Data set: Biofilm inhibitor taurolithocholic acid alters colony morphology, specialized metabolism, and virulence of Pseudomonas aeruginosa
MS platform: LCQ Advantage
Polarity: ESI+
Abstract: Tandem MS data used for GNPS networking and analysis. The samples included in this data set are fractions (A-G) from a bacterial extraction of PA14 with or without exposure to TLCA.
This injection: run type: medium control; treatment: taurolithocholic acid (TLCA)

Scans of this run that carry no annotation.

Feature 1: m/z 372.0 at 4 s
354.8 <100> / 355.9 <85> / 285.3 <15> / 269.9 <11> / 267.2 <11> / 129.6 <6> / 353.7 <6>

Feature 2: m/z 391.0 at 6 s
149.0 <100> / 278.8 <96> / 166.8 <71> / 299.1 <27> / 260.6 <27> / 112.6 <16> / 314.0 <5> / 271.9 <5>

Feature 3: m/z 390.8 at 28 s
278.7 <100> / 148.9 <78> / 166.7 <47> / 371.8 <29> / 112.8 <9> / 297.6 <7> / 258.3 <7> / 151.1 <6> / 260.8 <5>

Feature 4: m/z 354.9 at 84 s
284.7 <100> / 284.0 <14> / 266.8 <10>

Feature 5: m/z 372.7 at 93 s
355.8 <100> / 356.9 <50> / 269.8 <17> / 286.7 <10> / 268.8 <9>

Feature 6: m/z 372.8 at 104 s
355.9 <100> / 356.9 <44> / 355.1 <17> / 340.7 <12> / 112.1 <7> / 285.1 <7> / 372.7 <6> / 285.7 <2>

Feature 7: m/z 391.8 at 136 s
149.0 <100> / 278.7 <61> / 166.7 <54> / 260.4 <20> / 112.5 <4>

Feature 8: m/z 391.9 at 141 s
149.0 <100> / 278.8 <63> / 166.7 <43> / 260.6 <12> / 112.7 <4> / 259.9 <3> / 382.7 <2>

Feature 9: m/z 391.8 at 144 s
149.0 <100> / 166.8 <51> / 278.8 <47> / 279.8 <6> / 260.6 <6> / 150.6 <5> / 259.9 <5> / 112.7 <4> / 166.0 <3> / 149.9 <3>

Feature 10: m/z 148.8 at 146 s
116.7 <100> / 130.1 <22> / 131.0 <16> / 134.6 <11> / 85.3 <6> / 102.0 <3> / 84.6 <2>

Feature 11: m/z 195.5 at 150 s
162.8 <100> / 163.7 <53> / 181.4 <51> / 180.4 <45> / 90.8 <27> / 159.6 <20> / 176.6 <19> / 160.6 <5>

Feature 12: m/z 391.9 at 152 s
149.0 <100> / 278.8 <76> / 166.8 <41> / 260.5 <12> / 279.8 <10> / 150.2 <8> / 112.5 <7> / 270.1 <5> / 165.6 <5> / 389.9 <5>

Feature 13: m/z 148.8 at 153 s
116.7 <100> / 134.6 <70> / 115.3 <27> / 129.9 <24> / 130.8 <23> / 87.9 <10> / 120.6 <10> / 83.9 <10> / 101.9 <8> / 128.7 <7>

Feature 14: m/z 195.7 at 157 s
163.7 <100> / 181.4 <33> / 162.8 <33> / 180.5 <31> / 177.0 <21> / 151.9 <5> / 89.0 <4> / 150.6 <3> / 132.4 <3> / 195.6 <3>

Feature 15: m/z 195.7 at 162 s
163.7 <100> / 181.4 <33> / 180.6 <12> / 162.7 <9> / 178.5 <3> / 132.5 <3> / 81.1 <3> / 138.1 <2>

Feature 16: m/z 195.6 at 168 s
163.7 <100> / 181.6 <42> / 162.6 <25> / 179.8 <14> / 192.7 <9> / 148.7 <8> / 195.5 <6> / 160.6 <6> / 59.6 <5> / 137.0 <4>

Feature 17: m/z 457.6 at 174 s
396.0 <100> / 292.9 <32> / 396.6 <15> / 400.6 <14> / 414.4 <14> / 156.3 <10> / 405.8 <7> / 389.5 <7> / 184.7 <5> / 381.5 <5>

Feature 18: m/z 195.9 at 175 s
163.7 <100> / 181.6 <37> / 180.9 <15> / 178.9 <3>

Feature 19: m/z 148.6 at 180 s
116.6 <100> / 134.7 <17> / 133.9 <15> / 130.6 <10> / 148.3 <6> / 105.1 <3> / 138.8 <3>

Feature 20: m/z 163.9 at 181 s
149.6 <100> / 131.6 <69> / 133.7 <52> / 118.6 <36> / 104.9 <24> / 116.9 <21> / 119.7 <19> / 106.8 <16> / 144.5 <14> / 100.5 <13>

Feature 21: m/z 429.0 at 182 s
411.5 <100> / 384.7 <28> / 266.1 <19> / 370.2 <16> / 240.0 <11> / 204.4 <6> / 358.7 <5> / 414.5 <4>

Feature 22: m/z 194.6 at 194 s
179.6 <100> / 161.8 <75> / 180.4 <12> / 176.9 <12> / 131.6 <6> / 163.0 <4> / 179.0 <4> / 147.5 <3> / 118.2 <3> / 160.7 <2>

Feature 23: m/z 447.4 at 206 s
354.0 <100> / 323.7 <71> / 413.6 <70> / 280.5 <57> / 403.3 <57> / 438.0 <56> / 291.8 <53> / 421.4 <38> / 432.4 <28> / 155.8 <27>

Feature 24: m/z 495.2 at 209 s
396.6 <100> / 463.5 <72> / 240.0 <72> / 227.4 <65> / 466.3 <58> / 472.5 <55> / 453.2 <44> / 412.4 <44> / 345.1 <44> / 458.9 <34>

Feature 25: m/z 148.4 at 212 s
116.8 <100> / 134.6 <68> / 116.1 <14> / 105.5 <12> / 133.4 <9> / 102.4 <7> / 130.8 <6> / 120.8 <3>

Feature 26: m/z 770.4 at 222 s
634.5 <100> / 566.6 <61> / 565.8 <60> / 430.6 <25> / 498.6 <24> / 712.6 <24> / 702.5 <24> / 705.1 <15> / 665.2 <15> / 362.6 <14>

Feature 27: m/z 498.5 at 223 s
430.6 <100> / 362.6 <81> / 226.7 <30> / 294.6 <6>

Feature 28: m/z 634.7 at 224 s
498.5 <100> / 430.6 <75> / 362.5 <41> / 566.6 <37> / 586.4 <15> / 226.6 <14> / 599.2 <6> / 501.1 <5> / 598.3 <4> / 573.4 <4>

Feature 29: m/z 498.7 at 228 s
430.6 <100> / 362.5 <80> / 226.7 <26> / 430.0 <4> / 471.4 <3> / 158.8 <2>

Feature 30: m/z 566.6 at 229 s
430.6 <100> / 362.6 <38> / 498.6 <10> / 226.6 <10> / 294.5 <6>

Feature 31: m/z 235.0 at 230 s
165.8 <100> / 206.9 <59> / 110.0 <52> / 162.1 <51> / 189.8 <28> / 235.1 <28> / 137.7 <21> / 217.1 <18> / 69.9 <7> / 218.0 <3>

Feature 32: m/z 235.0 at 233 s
165.9 <100> / 162.1 <57> / 207.0 <57> / 110.0 <51> / 235.1 <45> / 189.8 <30> / 137.7 <26> / 217.1 <17> / 69.9 <6> / 165.2 <5>

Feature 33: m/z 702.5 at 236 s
430.6 <100> / 566.5 <42> / 637.9 <20> / 565.5 <19> / 605.8 <18> / 669.2 <17> / 497.9 <14> / 498.8 <13> / 362.8 <13> / 396.2 <11>

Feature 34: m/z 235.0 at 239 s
165.8 <100> / 162.0 <52> / 207.0 <47> / 110.0 <44> / 189.8 <27> / 235.1 <27> / 137.8 <15> / 217.1 <13> / 69.8 <7> / 137.2 <2>

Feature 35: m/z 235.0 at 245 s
165.8 <100> / 162.0 <55> / 207.0 <41> / 110.0 <41> / 235.1 <32> / 189.8 <17> / 217.0 <13> / 137.8 <11> / 69.9 <8> / 137.2 <4>

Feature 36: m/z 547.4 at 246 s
508.1 <100> / 502.4 <78> / 528.8 <68> / 478.8 <44> / 420.7 <42> / 529.8 <41> / 506.9 <40> / 528.0 <31> / 473.7 <30> / 515.7 <29>

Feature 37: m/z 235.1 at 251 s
165.8 <100> / 207.0 <55> / 162.0 <54> / 110.0 <52> / 235.1 <38> / 189.9 <27> / 137.7 <18> / 217.1 <18> / 69.9 <7> / 189.0 <3>

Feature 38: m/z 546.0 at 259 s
531.1 <100> / 528.3 <94> / 416.9 <86> / 472.1 <71> / 491.1 <69> / 527.3 <69> / 410.6 <61> / 509.9 <50> / 480.7 <48> / 354.9 <47>

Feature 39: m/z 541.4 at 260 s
530.1 <100> / 302.9 <62> / 492.9 <59> / 410.4 <52> / 420.1 <52> / 519.6 <52> / 429.2 <51> / 514.0 <47> / 523.1 <46> / 476.1 <45>

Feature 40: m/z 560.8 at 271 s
498.4 <100> / 429.0 <86> / 510.3 <80> / 494.0 <76> / 516.1 <62> / 519.2 <57> / 470.3 <57> / 523.8 <52> / 400.1 <48> / 533.9 <44>

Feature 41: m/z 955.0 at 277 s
771.5 <100> / 827.9 <71> / 775.8 <69> / 587.0 <67> / 808.1 <42> / 937.3 <41> / 855.2 <40> / 669.6 <39> / 297.9 <29> / 523.9 <29>

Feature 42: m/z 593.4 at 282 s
575.1 <100> / 241.9 <68> / 318.3 <34> / 557.2 <33> / 471.1 <33> / 585.6 <29> / 420.1 <22> / 437.7 <20> / 495.2 <19> / 441.0 <17>

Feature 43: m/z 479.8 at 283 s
395.9 <100> / 461.2 <59> / 425.7 <41> / 164.0 <33> / 317.0 <32> / 179.8 <30> / 427.6 <30> / 391.0 <26> / 327.9 <26> / 390.0 <26>

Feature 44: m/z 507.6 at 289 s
418.9 <100> / 503.1 <85> / 453.4 <73> / 251.1 <55> / 426.7 <53> / 364.1 <50> / 234.9 <46> / 464.4 <44> / 490.3 <43> / 314.0 <42>

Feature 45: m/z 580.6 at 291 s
560.6 <100> / 525.0 <73> / 475.0 <54> / 562.1 <52> / 517.6 <50> / 523.2 <47> / 395.6 <46> / 545.3 <46> / 518.8 <45> / 470.6 <45>

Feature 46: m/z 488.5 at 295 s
446.4 <100> / 470.3 <97> / 451.8 <80> / 199.3 <58> / 424.0 <57> / 406.2 <57> / 397.6 <57> / 243.8 <53> / 373.2 <45> / 312.8 <38>

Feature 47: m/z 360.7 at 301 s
247.4 <100> / 115.9 <79> / 289.2 <76> / 303.2 <62> / 250.8 <54> / 239.1 <45> / 235.1 <25> / 248.0 <22> / 354.9 <20> / 337.1 <19>

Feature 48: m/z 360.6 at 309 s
289.0 <100> / 116.0 <58> / 239.2 <50> / 303.1 <47> / 251.0 <37> / 351.9 <31> / 337.3 <26> / 247.5 <23> / 354.9 <20> / 338.8 <17>

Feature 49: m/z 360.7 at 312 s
303.0 <100> / 115.8 <83> / 289.2 <77> / 247.6 <50> / 238.8 <47> / 251.1 <34> / 233.8 <31> / 235.0 <28> / 351.3 <28> / 128.9 <28>

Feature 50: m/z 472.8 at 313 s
454.4 <100> / 455.2 <78> / 450.9 <57> / 340.3 <48> / 325.2 <44> / 385.7 <43> / 415.3 <37> / 438.0 <34> / 358.8 <32> / 395.5 <28>

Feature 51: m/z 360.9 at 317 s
115.9 <100> / 303.1 <91> / 289.2 <73> / 351.6 <57> / 251.0 <53> / 312.1 <49> / 343.2 <38> / 235.1 <37> / 280.1 <29> / 336.8 <28>

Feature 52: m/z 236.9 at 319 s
219.7 <100> / 201.9 <31> / 191.9 <27> / 173.8 <7> / 190.8 <6> / 163.8 <4> / 135.9 <3> / 145.9 <2>

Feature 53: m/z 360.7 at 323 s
115.9 <100> / 289.2 <77> / 303.2 <63> / 251.0 <51> / 247.5 <40> / 239.2 <33> / 350.9 <30> / 305.1 <27> / 318.9 <24> / 110.0 <22>

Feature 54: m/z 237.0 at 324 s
219.7 <100> / 201.9 <31> / 191.9 <29> / 173.9 <9> / 190.9 <7> / 163.8 <5> / 136.0 <3>

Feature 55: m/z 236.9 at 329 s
219.7 <100> / 201.9 <37> / 191.9 <25> / 190.8 <8> / 173.9 <7> / 163.8 <4> / 135.9 <3>

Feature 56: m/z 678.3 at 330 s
435.0 <100> / 417.0 <73> / 304.0 <31> / 407.0 <25> / 322.0 <19> / 389.1 <16> / 235.0 <15> / 243.9 <11> / 660.2 <11> / 513.9 <9>

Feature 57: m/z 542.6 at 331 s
498.3 <100> / 469.1 <87> / 513.4 <79> / 423.7 <72> / 523.7 <47> / 364.7 <47> / 525.2 <46> / 340.5 <39> / 270.8 <39> / 281.2 <38>

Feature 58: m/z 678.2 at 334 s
435.0 <100> / 417.0 <71> / 304.0 <39> / 389.1 <24> / 322.0 <23> / 407.0 <23> / 243.9 <17> / 660.2 <16> / 235.0 <11> / 661.2 <9>

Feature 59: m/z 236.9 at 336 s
219.7 <100> / 201.9 <36> / 191.9 <29> / 173.9 <7> / 190.8 <7> / 163.8 <5> / 136.0 <3> / 218.9 <3>

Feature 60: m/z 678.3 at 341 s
435.0 <100> / 417.0 <82> / 304.0 <32> / 407.0 <30> / 321.9 <29> / 389.0 <19> / 235.0 <13> / 660.2 <12> / 243.9 <10> / 514.0 <8>

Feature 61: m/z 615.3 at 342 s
351.0 <100> / 247.0 <62> / 369.1 <51> / 597.2 <33> / 240.0 <31> / 357.8 <28> / 568.9 <27> / 485.5 <23> / 205.0 <22> / 577.2 <21>

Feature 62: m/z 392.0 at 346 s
276.9 <100> / 249.0 <16> / 234.0 <12> / 355.0 <6> / 166.9 <5> / 373.0 <4> / 149.1 <4> / 278.9 <3> / 163.8 <3> / 337.9 <3>

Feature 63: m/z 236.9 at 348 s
219.7 <100> / 201.9 <33> / 191.9 <28> / 173.9 <8> / 190.8 <8> / 163.8 <6> / 218.8 <3> / 136.0 <2>

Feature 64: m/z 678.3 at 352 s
435.0 <100> / 417.0 <49> / 322.0 <22> / 407.1 <19> / 303.9 <18> / 235.0 <14> / 389.1 <13> / 514.0 <9> / 244.0 <8> / 660.2 <6>

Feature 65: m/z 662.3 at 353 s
419.0 <100> / 306.0 <34> / 391.0 <32> / 644.1 <14> / 401.0 <9> / 249.0 <8> / 244.0 <6> / 516.1 <5> / 373.0 <5> / 645.2 <5>

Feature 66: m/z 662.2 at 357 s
419.0 <100> / 391.0 <33> / 306.0 <27> / 644.2 <9> / 249.0 <7> / 401.0 <5> / 244.0 <5> / 373.1 <4> / 516.1 <3> / 260.0 <2>

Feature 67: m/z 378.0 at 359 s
262.9 <100> / 261.9 <24> / 247.1 <21> / 260.9 <19> / 369.1 <12> / 348.0 <12> / 235.0 <12> / 364.0 <11> / 341.0 <10> / 359.9 <8>

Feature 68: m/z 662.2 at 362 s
419.0 <100> / 306.0 <33> / 391.0 <29> / 401.1 <9> / 644.2 <8> / 243.9 <7> / 249.0 <6> / 373.1 <6> / 516.1 <4> / 277.9 <4>

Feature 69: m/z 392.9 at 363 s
276.9 <100> / 227.8 <24> / 375.0 <14> / 309.0 <14> / 357.0 <14> / 278.0 <13> / 234.0 <8> / 249.0 <8> / 374.0 <4> / 211.0 <4>

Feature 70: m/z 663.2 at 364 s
419.0 <100> / 420.1 <20> / 306.0 <20> / 391.0 <15> / 644.1 <12> / 243.9 <8> / 645.1 <8> / 400.9 <6> / 373.1 <4> / 306.9 <4>

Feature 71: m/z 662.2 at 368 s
419.0 <100> / 306.0 <31> / 391.1 <25> / 644.2 <11> / 400.9 <9> / 243.9 <8> / 373.1 <7> / 249.0 <6> / 278.0 <4> / 516.2 <3>

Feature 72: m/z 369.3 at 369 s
266.4 <100> / 349.7 <92> / 235.8 <91> / 353.1 <87> / 286.0 <71> / 146.7 <71> / 360.3 <69> / 255.8 <56> / 300.0 <56> / 306.7 <55>

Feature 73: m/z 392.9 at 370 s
276.9 <100> / 149.0 <77> / 150.0 <46> / 279.8 <45> / 166.8 <38> / 278.9 <25> / 167.9 <22> / 375.0 <21> / 309.1 <21> / 277.9 <19>

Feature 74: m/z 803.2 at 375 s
735.7 <100> / 559.4 <77> / 769.7 <68> / 637.1 <48> / 652.3 <48> / 511.7 <43> / 723.5 <42> / 701.9 <42> / 398.0 <41> / 623.9 <39>

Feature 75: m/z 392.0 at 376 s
277.0 <100> / 149.0 <65> / 166.8 <40> / 278.6 <36> / 249.0 <17> / 374.0 <9> / 331.0 <7> / 260.4 <7> / 373.0 <6> / 355.1 <6>

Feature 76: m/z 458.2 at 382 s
440.0 <100> / 417.2 <83> / 307.2 <70> / 430.0 <70> / 415.9 <47> / 347.2 <47> / 344.2 <47> / 288.7 <41> / 409.0 <41> / 336.0 <39>

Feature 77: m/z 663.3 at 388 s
419.0 <100> / 420.1 <36> / 306.0 <30> / 391.2 <24> / 644.2 <13> / 645.1 <10> / 392.2 <8> / 307.1 <7> / 243.8 <7> / 418.3 <6>

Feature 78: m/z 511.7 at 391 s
493.1 <100> / 494.1 <54> / 460.4 <29> / 365.0 <21> / 443.5 <16> / 368.0 <16> / 413.0 <15> / 358.8 <13> / 489.0 <12> / 472.3 <12>

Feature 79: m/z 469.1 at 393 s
450.3 <100> / 353.0 <66> / 228.9 <63> / 316.7 <59> / 451.2 <58> / 412.8 <50> / 337.1 <44> / 328.6 <38> / 424.7 <37> / 326.3 <36>

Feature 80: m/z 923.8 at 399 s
805.7 <100> / 777.4 <93> / 906.2 <88> / 671.1 <76> / 437.7 <68> / 652.9 <59> / 481.2 <49> / 890.8 <45> / 707.9 <44> / 819.9 <38>

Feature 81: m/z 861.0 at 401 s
719.5 <100> / 407.1 <43> / 705.7 <41> / 777.9 <39> / 760.9 <32> / 766.3 <32> / 820.7 <29> / 444.7 <28> / 843.1 <28> / 688.1 <21>

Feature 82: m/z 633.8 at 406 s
616.0 <100> / 615.2 <67> / 505.1 <52> / 447.2 <42> / 589.4 <34> / 415.8 <33> / 430.0 <33> / 484.2 <28> / 523.7 <25> / 420.1 <25>

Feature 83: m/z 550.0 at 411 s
532.1 <100> / 435.1 <49> / 417.0 <44> / 407.0 <13> / 443.0 <6> / 322.0 <5> / 388.9 <3> / 399.1 <3> / 303.9 <3> / 235.1 <2>

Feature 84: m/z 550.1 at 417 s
532.1 <100> / 435.0 <53> / 417.0 <40> / 407.0 <8> / 389.0 <7> / 461.1 <5> / 442.9 <5> / 531.4 <3> / 321.9 <3> / 304.0 <2>

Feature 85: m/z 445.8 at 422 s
241.9 <100> / 204.7 <62> / 224.7 <59> / 211.6 <26> / 187.9 <21> / 379.7 <20> / 429.1 <20> / 428.2 <16> / 401.2 <15> / 427.0 <15>

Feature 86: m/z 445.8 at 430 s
241.8 <100> / 204.9 <76> / 225.0 <41> / 428.8 <19> / 146.1 <13> / 410.2 <12> / 188.0 <12> / 417.2 <11> / 404.4 <10> / 344.2 <9>

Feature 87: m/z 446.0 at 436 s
204.8 <100> / 241.9 <83> / 224.9 <34> / 187.9 <31> / 305.5 <8> / 426.9 <6> / 300.1 <6> / 413.1 <5> / 145.9 <5> / 410.4 <5>

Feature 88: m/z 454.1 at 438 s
426.1 <100> / 235.1 <42> / 454.2 <25> / 385.1 <8> / 408.2 <7> / 436.1 <5> / 329.1 <3> / 381.1 <2> / 192.1 <2>

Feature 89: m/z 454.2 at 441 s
426.1 <100> / 235.1 <44> / 454.1 <38> / 408.1 <11> / 427.1 <9> / 436.1 <7> / 381.1 <6> / 385.0 <6> / 329.1 <5> / 236.0 <4>

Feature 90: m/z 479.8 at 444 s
275.9 <100> / 461.2 <31> / 204.8 <22> / 258.9 <19> / 364.7 <17> / 188.1 <14> / 450.1 <14> / 336.4 <13> / 470.5 <12> / 363.6 <10>

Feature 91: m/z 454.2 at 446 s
426.1 <100> / 235.1 <53> / 454.1 <43> / 408.1 <12> / 427.1 <8> / 385.0 <8> / 381.1 <5> / 436.0 <5> / 329.0 <2> / 162.2 <2>

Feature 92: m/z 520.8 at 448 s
502.0 <100> / 260.9 <99> / 503.0 <92> / 396.2 <34> / 514.8 <30> / 431.0 <30> / 464.5 <29> / 377.2 <29> / 366.0 <28> / 338.7 <27>

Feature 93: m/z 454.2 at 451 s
426.1 <100> / 235.1 <45> / 454.1 <40> / 408.2 <10> / 427.1 <9> / 385.1 <5> / 436.0 <5> / 381.1 <5> / 329.2 <3> / 162.1 <2>

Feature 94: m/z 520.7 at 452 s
405.0 <100> / 502.1 <94> / 260.8 <39> / 407.9 <33> / 431.2 <31> / 467.5 <29> / 475.3 <29> / 240.0 <27> / 407.1 <26> / 403.0 <24>

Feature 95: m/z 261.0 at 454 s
136.0 <100> / 232.9 <62> / 146.9 <11> / 155.0 <11> / 196.9 <5> / 215.9 <5> / 107.0 <3> / 243.9 <3> / 243.0 <2> / 205.1 <2>

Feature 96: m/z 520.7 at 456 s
405.0 <100> / 430.9 <84> / 502.1 <70> / 391.0 <60> / 395.1 <58> / 342.7 <55> / 396.1 <43> / 294.8 <41> / 370.0 <40> / 366.2 <40>

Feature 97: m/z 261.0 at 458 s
136.0 <100> / 232.9 <66> / 147.0 <14> / 154.9 <14> / 215.7 <7> / 243.9 <3>

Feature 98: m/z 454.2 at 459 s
426.1 <100> / 235.1 <55> / 454.1 <42> / 427.1 <15> / 408.2 <6> / 385.0 <6> / 381.1 <6> / 436.1 <5> / 329.1 <4> / 364.2 <3>

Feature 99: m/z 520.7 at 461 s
405.0 <100> / 503.2 <86> / 316.0 <86> / 495.6 <86> / 501.9 <83> / 390.0 <74> / 445.5 <58> / 342.6 <55> / 472.3 <50> / 494.1 <45>

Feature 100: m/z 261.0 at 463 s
135.9 <100> / 232.9 <67> / 146.9 <14> / 154.9 <12> / 215.9 <8> / 107.0 <4> / 243.9 <3> / 242.0 <3> / 204.8 <2>

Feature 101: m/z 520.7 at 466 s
502.3 <100> / 452.6 <66> / 342.2 <63> / 404.8 <54> / 499.0 <50> / 501.3 <38> / 291.7 <31> / 432.0 <30> / 366.1 <29> / 372.6 <28>

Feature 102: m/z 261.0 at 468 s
136.0 <100> / 232.9 <68> / 147.0 <14> / 154.9 <13> / 215.7 <7> / 137.2 <2> / 107.1 <2>

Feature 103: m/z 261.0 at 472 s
135.9 <100> / 233.0 <50> / 154.9 <16> / 146.9 <16> / 244.0 <6> / 232.3 <5> / 215.6 <5> / 136.9 <4> / 234.0 <2> / 204.8 <2>

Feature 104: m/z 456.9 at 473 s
283.0 <100> / 265.0 <16> / 284.0 <12> / 428.0 <8> / 412.0 <7> / 237.1 <5> / 429.0 <4> / 438.1 <4> / 413.1 <4> / 410.2 <3>

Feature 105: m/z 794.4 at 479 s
775.2 <100> / 776.1 <69> / 748.4 <62> / 435.3 <50> / 731.9 <47> / 312.2 <42> / 314.4 <41> / 719.6 <41> / 668.4 <35> / 591.0 <32>

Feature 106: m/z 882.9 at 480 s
789.5 <100> / 865.3 <64> / 595.0 <53> / 791.8 <51> / 799.7 <45> / 806.2 <34> / 621.7 <34> / 744.4 <34> / 735.7 <30> / 825.5 <30>

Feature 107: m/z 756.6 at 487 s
534.2 <100> / 738.1 <91> / 434.8 <82> / 708.6 <80> / 314.0 <74> / 415.0 <70> / 603.3 <67> / 706.7 <67> / 467.0 <64> / 659.1 <63>

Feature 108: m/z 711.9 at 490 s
694.1 <100> / 581.3 <77> / 693.1 <62> / 659.1 <60> / 409.0 <53> / 675.2 <46> / 572.7 <42> / 648.1 <41> / 494.1 <40> / 451.9 <37>

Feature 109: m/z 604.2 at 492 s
489.0 <100> / 586.2 <27> / 359.9 <18> / 577.0 <18> / 326.0 <15> / 461.0 <15> / 471.0 <8> / 559.9 <7> / 456.7 <7> / 561.0 <7>

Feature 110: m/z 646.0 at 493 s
567.3 <100> / 621.9 <75> / 583.9 <64> / 624.8 <60> / 618.9 <56> / 635.6 <50> / 627.2 <46> / 640.3 <44> / 636.7 <36> / 330.8 <35>

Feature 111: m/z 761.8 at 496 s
742.9 <100> / 698.2 <61> / 744.5 <59> / 712.2 <54> / 737.1 <51> / 615.1 <45> / 481.3 <44> / 646.2 <43> / 574.1 <43> / 652.2 <42>

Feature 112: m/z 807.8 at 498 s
789.2 <100> / 743.2 <97> / 697.2 <62> / 771.1 <53> / 543.4 <38> / 797.5 <36> / 744.2 <28> / 488.2 <25> / 581.2 <23> / 772.2 <23>

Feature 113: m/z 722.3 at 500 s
690.0 <100> / 528.2 <92> / 596.0 <81> / 519.1 <67> / 623.0 <57> / 703.2 <57> / 577.2 <54> / 589.0 <51> / 717.8 <50> / 640.9 <47>

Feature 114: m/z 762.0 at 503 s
670.1 <100> / 526.2 <93> / 273.9 <79> / 665.0 <79> / 657.1 <76> / 717.1 <73> / 631.0 <69> / 703.1 <69> / 562.3 <67> / 646.1 <60>

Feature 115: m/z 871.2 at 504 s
852.1 <100> / 853.3 <72> / 808.7 <40> / 409.1 <32> / 706.2 <27> / 866.1 <26> / 503.5 <25> / 835.1 <24> / 511.2 <22> / 623.6 <22>

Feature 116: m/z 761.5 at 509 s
688.4 <100> / 596.4 <59> / 743.2 <50> / 759.9 <49> / 561.1 <44> / 613.6 <39> / 645.6 <38> / 646.2 <38> / 742.5 <35> / 689.5 <30>

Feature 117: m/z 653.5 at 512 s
635.2 <100> / 609.8 <58> / 586.7 <56> / 523.1 <56> / 636.2 <47> / 622.0 <39> / 384.7 <32> / 470.0 <26> / 644.4 <21> / 621.2 <21>

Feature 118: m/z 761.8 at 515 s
696.9 <100> / 646.1 <90> / 717.1 <79> / 744.2 <78> / 657.3 <69> / 706.3 <68> / 728.7 <60> / 742.9 <55> / 560.8 <52> / 483.8 <52>
